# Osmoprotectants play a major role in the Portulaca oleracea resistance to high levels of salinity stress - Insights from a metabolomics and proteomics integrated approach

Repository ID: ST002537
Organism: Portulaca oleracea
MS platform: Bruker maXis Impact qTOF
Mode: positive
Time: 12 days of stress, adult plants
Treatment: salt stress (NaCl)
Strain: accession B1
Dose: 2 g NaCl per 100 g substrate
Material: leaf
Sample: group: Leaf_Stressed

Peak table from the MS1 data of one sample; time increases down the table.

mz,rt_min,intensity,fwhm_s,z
985.766,13.13,1.6e3,25,1
533.532,13.13,1.3e3,16,-
664.470,13.13,9.6e2,32,-
430.914,13.13,9.5e2,14,-
809.581,13.14,1.0e3,11,-
482.409,13.14,9.2e2,6,-
839.106,13.15,1.1e3,34,-
875.306,13.16,9.3e2,7,-
393.298,13.17,1.3e3,56,-
715.581,13.17,8.4e2,4,-
751.541,13.18,9.2e2,20,-
1059.822,13.18,8.5e2,16,-
1001.743,13.19,1.2e3,37,-
1014.784,13.19,9.0e2,3,-
867.624,13.19,9.9e2,11,-
359.317,13.19,9.4e2,9,-
983.708,13.20,1.2e3,4,-
371.103,13.21,1.0e3,13,-
353.268,13.22,9.1e2,4,-
1043.843,13.23,9.6e2,23,-
778.570,13.23,9.3e2,12,-
1521.982,13.23,8.2e2,3,-
787.583,13.23,8.2e2,17,-
997.804,13.24,1.0e3,56,-
817.265,13.24,9.6e2,4,-
1040.896,13.24,9.3e2,13,-
1012.730,13.24,9.0e2,26,-
758.556,13.24,9.7e2,8,-
308.195,13.24,8.2e2,10,-
777.901,13.25,9.7e2,3,-
461.365,13.26,1.3e3,76,-
315.158,13.26,8.5e2,7,-
836.610,13.26,8.2e2,2,-
523.866,13.27,1.1e3,79,-
1038.889,13.28,1.6e3,19,-
700.847,13.28,9.2e2,19,-
745.597,13.28,8.4e2,4,-
838.605,13.29,1.1e3,10,-
954.689,13.29,9.0e2,64,-
369.353,13.29,8.2e2,20,-
896.646,13.29,9.0e2,14,-
549.409,13.29,8.5e2,7,-
1039.893,13.30,1.4e3,17,-
306.896,13.30,1.0e3,8,-
719.858,13.30,9.3e2,5,-
797.249,13.30,9.0e2,6,-
1014.781,13.30,8.9e2,5,-
526.432,13.30,8.8e2,11,-
836.278,13.30,8.3e2,16,-
701.568,13.31,1.9e3,49,-
759.224,13.33,1.3e3,105,-
897.146,13.33,9.4e2,29,-
720.194,13.33,9.3e2,33,-
686.595,13.34,8.2e2,18,-
930.853,13.34,9.8e2,15,-
925.666,13.34,9.6e2,66,-
681.164,13.34,8.9e2,8,-
522.600,13.34,8.8e2,19,-
752.041,13.34,8.5e2,5,-
788.587,13.35,1.2e3,8,1
360.325,13.35,9.3e2,19,-
397.382,13.36,9.3e2,4,-
356.910,13.36,9.2e2,13,-
700.511,13.36,8.8e2,3,-
345.135,13.37,1.3e3,80,-
797.583,13.37,1.2e3,57,3
1013.776,13.37,1.0e3,13,-
955.189,13.38,1.2e3,14,-
702.570,13.39,1.3e3,44,-
751.540,13.39,1.2e3,10,-
680.638,13.39,1.5e3,22,1
354.286,13.39,8.8e2,6,-
489.807,13.40,2.4e3,3,-
383.369,13.40,1.8e3,38,1
513.844,13.40,1.7e3,4,-
339.347,13.40,1.3e3,22,-
766.653,13.41,1.2e3,13,1
453.788,13.41,1.2e3,4,-
322.952,13.41,1.0e3,3,-
1521.981,13.41,8.4e2,4,-
531.856,13.42,1.2e3,7,-
505.856,13.42,1.1e3,10,-
509.852,13.46,8.4e2,8,-
685.593,13.47,1.3e3,57,-
780.561,13.47,1.1e3,28,-
983.710,13.47,9.4e2,6,-
344.230,13.47,9.4e2,26,-
1071.273,13.48,8.9e2,3,-
623.034,13.48,8.5e2,12,-
778.236,13.49,1.0e3,58,-
739.541,13.49,1.0e3,30,-
701.182,13.49,9.0e2,5,-
531.857,13.49,8.8e2,2,-
867.624,13.49,8.7e2,8,2
693.497,13.51,8.4e2,8,-
758.888,13.52,1.1e3,38,-
809.580,13.52,1.1e3,18,-
306.896,13.52,9.7e2,22,-
1100.289,13.53,8.4e2,4,-
984.209,13.54,9.8e2,16,-
998.806,13.54,1.1e3,8,-
915.678,13.54,1.0e3,10,-
955.189,13.54,9.0e2,6,-
681.496,13.55,1.4e3,35,-
694.654,13.55,1.1e3,57,-
1013.231,13.56,1.0e3,16,-
722.521,13.56,9.1e2,22,-
1042.251,13.56,8.9e2,4,-
297.243,13.57,9.8e2,31,-
758.224,13.57,8.2e2,6,3
479.522,13.58,1.1e3,19,-
739.543,13.59,1.2e3,21,-
430.914,13.59,1.0e3,9,-
816.597,13.59,9.0e2,7,-
926.168,13.60,1.4e3,37,-
983.713,13.60,9.2e2,4,-
855.626,13.61,1.1e3,30,-
993.851,13.62,1.9e3,69,-
367.115,13.62,1.0e3,15,-
925.667,13.63,9.2e2,11,-
898.702,13.64,1.4e3,6,-
992.848,13.64,2.2e3,69,-
550.631,13.64,9.0e2,10,-
521.532,13.64,8.4e2,25,-
388.257,13.64,8.3e2,20,-
723.019,13.65,8.2e2,10,-
897.700,13.67,1.6e3,12,-
1013.780,13.68,1.0e3,18,-
984.210,13.68,1.0e3,26,-
838.604,13.68,8.8e2,11,-
778.572,13.68,8.4e2,4,-
1521.981,13.68,8.1e2,12,-
573.503,13.69,8.3e2,10,-
557.531,13.69,8.7e2,5,-
855.959,13.69,8.1e2,5,-
700.600,13.70,1.9e3,11,-
424.898,13.71,8.1e2,5,-
751.541,13.74,9.0e2,8,-
955.189,13.74,8.3e2,24,-
681.496,13.75,1.0e3,26,-
835.943,13.75,8.3e2,8,-
897.147,13.76,9.4e2,13,-
739.206,13.76,8.6e2,6,-
874.972,13.77,1.0e3,9,-
836.278,13.78,9.0e2,21,-
777.900,13.79,9.8e2,8,-
720.194,13.79,9.2e2,4,-
994.856,13.79,1.3e3,60,-
344.231,13.79,1.0e3,9,-
780.561,13.79,9.2e2,13,-
664.467,13.79,9.2e2,18,-
505.856,13.80,9.1e2,18,-
359.319,13.80,9.0e2,5,-
300.897,13.81,1.2e3,38,-
998.808,13.83,8.4e2,6,-
758.890,13.87,1.0e3,16,-
430.914,13.87,8.6e2,18,-
758.226,13.87,8.4e2,12,-
441.300,13.88,1.8e3,7,-
304.898,13.88,1.7e3,27,-
438.381,13.88,8.6e2,2,-
479.241,13.88,8.5e2,5,-
344.228,13.89,1.3e3,3,-
700.846,13.89,1.2e3,58,-
983.710,13.89,9.6e2,12,-
758.555,13.89,1.0e3,16,-
739.878,13.91,9.2e2,10,-
896.645,13.92,1.2e3,30,-
324.154,13.93,1.4e3,77,-
766.653,13.94,1.0e3,12,-
378.901,13.94,9.4e2,6,-
839.103,13.95,8.4e2,28,-
752.042,13.97,9.2e2,14,-
1041.752,13.97,8.4e2,6,-
810.083,13.98,1.0e3,16,-
368.427,13.98,9.4e2,26,-
818.618,13.99,1.1e3,11,-
795.631,13.99,9.2e2,8,1
836.278,13.99,8.8e2,14,-
834.595,13.99,9.2e2,13,-
894.319,13.99,8.5e2,13,-
498.528,14.00,1.5e3,13,-
868.126,14.00,1.1e3,7,-
956.870,14.01,8.6e2,16,-
630.586,14.02,1.6e3,14,-
777.902,14.02,1.0e3,6,-
833.589,14.03,1.4e3,11,-
681.163,14.03,8.3e2,6,-
797.583,14.04,9.9e2,41,-
758.890,14.04,1.0e3,13,-
631.588,14.04,9.2e2,14,-
654.622,14.05,1.9e3,14,-
739.207,14.05,1.0e3,5,-
297.243,14.05,8.2e2,6,-
306.896,14.06,1.1e3,44,-
983.706,14.06,8.9e2,4,-
797.918,14.07,1.0e3,9,-
1025.840,14.07,8.9e2,3,-
371.229,14.07,8.5e2,4,-
659.577,14.08,1.0e3,16,-
369.354,14.08,9.4e2,22,-
491.840,14.08,9.0e2,22,-
816.932,14.09,1.3e3,17,-
675.552,14.10,1.7e3,15,-
613.559,14.10,1.0e3,9,-
367.115,14.13,9.5e2,15,-
722.520,14.13,9.0e2,14,2
780.560,14.14,9.4e2,14,2
756.765,14.14,8.5e2,8,-
655.625,14.14,1.4e3,9,-
339.346,14.14,1.1e3,21,-
699.609,14.14,9.4e2,8,-
676.555,14.14,8.7e2,13,-
855.626,14.15,9.2e2,7,-
344.229,14.15,8.3e2,10,-
838.603,14.16,1.0e3,13,-
741.599,14.16,9.9e2,12,-
868.125,14.16,9.1e2,8,-
739.876,14.18,9.5e2,7,-
587.360,14.19,1.2e3,19,-
681.496,14.19,9.9e2,32,-
550.632,14.19,9.4e2,24,-
489.808,14.19,8.9e2,4,-
836.612,14.20,8.8e2,14,-
623.034,14.21,8.9e2,8,-
897.146,14.23,1.3e3,17,-
359.318,14.23,8.8e2,5,-
874.975,14.24,9.2e2,3,-
954.689,14.24,8.6e2,24,-
468.392,14.25,8.6e2,10,-
304.898,14.26,9.8e2,14,-
300.897,14.27,9.9e2,29,-
664.465,14.28,9.9e2,13,-
424.899,14.28,8.2e2,5,-
955.188,14.28,9.8e2,12,-
704.638,14.28,9.5e2,7,-
313.274,14.29,9.2e2,4,-
722.520,14.31,8.4e2,3,-
308.195,14.31,8.3e2,5,-
344.229,14.31,8.2e2,4,-
777.902,14.33,9.1e2,15,-
361.030,14.33,9.6e2,7,-
723.021,14.33,8.3e2,5,-
369.353,14.34,1.2e3,5,-
994.862,14.35,9.4e2,11,1
868.126,14.36,9.7e2,7,-
719.859,14.36,9.6e2,24,-
816.930,14.36,8.7e2,13,3
581.439,14.38,8.8e2,26,-
473.828,14.38,8.3e2,5,-
766.655,14.39,1.1e3,10,-
491.840,14.39,1.1e3,11,-
489.809,14.39,8.6e2,6,-
301.142,14.40,1.3e3,60,-
897.146,14.40,9.5e2,12,-
445.381,14.41,1.7e3,20,-
461.366,14.42,1.4e3,87,-
739.874,14.42,8.4e2,3,-
522.601,14.42,8.3e2,14,-
344.229,14.43,1.0e3,10,-
482.408,14.43,1.0e3,47,-
838.603,14.43,9.6e2,18,-
1041.751,14.43,9.4e2,10,-
662.151,14.43,8.1e2,5,-
458.262,14.44,1.1e3,3,-
787.594,14.44,9.9e2,7,-
1029.772,14.45,1.6e3,25,1
1521.982,14.45,1.0e3,15,-
361.031,14.45,9.3e2,3,-
1013.798,14.46,1.5e3,25,-
874.637,14.46,9.6e2,4,3
809.580,14.46,8.3e2,11,-
539.452,14.47,1.5e3,34,-
758.889,14.48,1.1e3,28,-
816.929,14.48,9.5e2,5,-
874.702,14.49,1.6e3,12,-
1014.803,14.49,1.2e3,30,-
360.325,14.49,9.5e2,7,-
751.541,14.49,9.0e2,16,-
664.469,14.49,8.3e2,8,-
839.104,14.50,1.1e3,6,-
567.459,14.50,1.1e3,31,-
739.874,14.50,1.1e3,3,-
1010.851,14.51,1.6e3,29,-
836.612,14.51,9.4e2,6,-
868.127,14.52,9.8e2,7,-
308.194,14.52,9.2e2,17,-
378.904,14.52,8.4e2,5,-
549.409,14.53,1.1e3,220,-
778.236,14.53,1.1e3,28,-
1071.273,14.53,8.9e2,6,-
875.706,14.53,8.5e2,4,-
783.652,14.53,8.5e2,12,-
873.699,14.54,2.2e3,13,-
441.300,14.54,1.2e3,30,-
984.210,14.54,1.1e3,30,-
369.354,14.54,1.0e3,16,-
804.581,14.54,8.8e2,10,-
491.841,14.56,1.1e3,39,-
855.627,14.56,9.8e2,5,-
792.711,14.56,8.9e2,25,-
896.648,14.57,1.1e3,6,-
300.897,14.57,9.1e2,37,-
780.561,14.57,8.6e2,18,2
1066.922,14.58,8.7e2,5,-
535.432,14.58,8.5e2,16,-
780.712,14.58,9.7e2,24,-
700.846,14.60,1.2e3,11,-
899.715,14.61,2.1e3,15,1
809.582,14.61,1.1e3,10,-
1015.810,14.61,9.4e2,6,-
1011.855,14.63,8.2e2,6,-
681.164,14.65,8.8e2,9,-
304.898,14.67,1.2e3,25,-
424.898,14.67,1.1e3,10,-
430.915,14.67,9.6e2,12,-
838.604,14.68,1.0e3,2,-
739.875,14.68,8.2e2,4,-
797.583,14.69,9.1e2,25,-
344.229,14.70,8.9e2,11,-
489.809,14.70,8.6e2,13,-
722.519,14.71,8.6e2,8,-
777.902,14.72,8.7e2,7,3
954.686,14.73,9.5e2,6,2
662.151,14.73,8.9e2,4,-
693.496,14.73,8.2e2,2,-
675.551,14.75,1.0e3,7,-
926.169,14.75,9.2e2,13,-
839.103,14.75,8.7e2,14,-
479.242,14.76,8.3e2,5,-
471.797,14.77,1.2e3,41,-
810.084,14.77,9.2e2,28,-
383.334,14.77,8.6e2,17,-
896.649,14.77,8.5e2,2,2
867.625,14.78,1.0e3,50,-
758.224,14.78,8.7e2,5,-
523.867,14.78,8.2e2,17,-
836.278,14.79,9.6e2,9,3
925.667,14.79,8.5e2,10,-
377.329,14.79,8.3e2,9,-
388.256,14.79,8.2e2,10,-
781.062,14.80,9.4e2,14,-
722.520,14.80,8.8e2,5,-
433.332,14.80,8.3e2,4,-
803.578,14.81,1.9e3,13,-
782.648,14.81,1.8e3,11,1
787.602,14.81,1.2e3,12,-
700.513,14.81,1.0e3,20,-
505.856,14.81,9.6e2,69,-
719.860,14.82,1.4e3,5,-
297.244,14.82,9.7e2,41,-
535.548,14.83,1.7e3,17,-
578.590,14.83,1.2e3,22,-
818.728,14.83,1.0e3,13,-
696.661,14.83,1.3e3,38,-
804.582,14.83,1.0e3,11,-
868.127,14.84,8.7e2,16,-
780.714,14.84,8.5e2,17,-
361.029,14.86,1.0e3,38,-
927.781,14.86,9.3e2,12,-
468.392,14.86,8.6e2,15,-
816.931,14.87,1.1e3,28,-
441.300,14.87,1.1e3,23,-
962.917,14.87,9.1e2,20,-
356.911,14.88,1.3e3,41,-
923.016,14.88,1.2e3,343,-
954.690,14.88,8.6e2,12,-
896.644,14.90,9.4e2,9,-
720.193,14.91,1.1e3,7,-
739.877,14.91,9.0e2,8,-
955.692,14.91,8.1e2,3,-
701.616,14.92,1.4e3,25,-
809.583,14.92,1.1e3,74,-
718.589,14.92,9.7e2,16,-
433.333,14.93,1.0e3,10,-
367.116,14.93,8.6e2,50,-
875.310,14.93,8.3e2,3,-
780.561,14.94,9.2e2,17,-
308.194,14.95,1.0e3,4,-
359.316,14.95,9.0e2,6,-
438.383,14.95,8.3e2,5,-
719.859,14.97,1.1e3,6,-
717.587,14.98,2.0e3,35,-
906.853,14.98,2.0e3,31,-
911.810,14.98,8.7e2,16,-
933.014,14.99,1.0e3,12,-
897.148,14.99,9.4e2,17,-
536.548,14.99,8.4e2,6,-
368.427,14.99,8.2e2,12,-
925.666,14.99,8.2e2,3,-
304.898,15.01,1.1e3,29,-
836.612,15.01,9.4e2,4,-
489.809,15.02,9.9e2,6,-
928.787,15.03,1.1e3,22,-
1013.233,15.03,8.3e2,12,-
381.300,15.03,1.3e3,27,-
778.237,15.03,1.2e3,12,-
393.299,15.03,1.1e3,69,-
751.539,15.03,9.6e2,12,-
797.584,15.03,9.3e2,48,-
